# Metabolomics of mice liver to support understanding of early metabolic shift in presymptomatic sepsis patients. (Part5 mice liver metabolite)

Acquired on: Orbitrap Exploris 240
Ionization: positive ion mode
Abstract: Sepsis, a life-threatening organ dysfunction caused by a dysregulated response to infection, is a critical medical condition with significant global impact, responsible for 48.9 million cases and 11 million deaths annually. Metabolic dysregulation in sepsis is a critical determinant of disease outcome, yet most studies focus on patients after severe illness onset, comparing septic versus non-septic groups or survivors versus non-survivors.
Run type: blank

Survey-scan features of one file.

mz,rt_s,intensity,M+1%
358.222,493,2.2e5,-
363.099,493,2.1e5,-
70.073,493,7.9e4,-
146.974,494,9.4e4,-
298.207,494,8.5e4,-
275.258,494,7.6e4,-
129.127,494,3.5e5,-
521.328,494,8.8e4,-
217.144,495,2.6e5,-
217.162,495,2.1e5,-
285.242,495,1.3e5,-
84.081,495,1.1e5,-
197.117,495,1.1e5,-
98.096,495,1.1e5,-
580.364,495,4.4e5,-
342.170,495,2.3e5,-
683.294,495,1.6e5,-
281.247,495,1.4e5,-
215.164,495,9.8e4,-
273.185,495,9.4e4,-
281.210,495,8.5e4,-
224.062,496,4.0e5,-
343.209,496,2.2e5,-
245.100,496,2.0e5,-
121.101,496,1.9e5,-
296.220,496,1.7e5,-
226.141,496,1.4e5,-
113.096,496,1.2e5,-
761.587,496,1.1e5,-
291.253,496,1.1e5,-
520.333,496,8.6e4,-
432.885,497,4.4e5,-
425.270,497,4.3e5,-
832.505,497,4.2e5,-
337.075,497,4.1e5,-
299.062,497,3.6e5,-
332.120,497,3.1e5,-
298.082,497,3.1e5,-
428.891,497,2.9e5,-
452.870,497,2.6e5,-
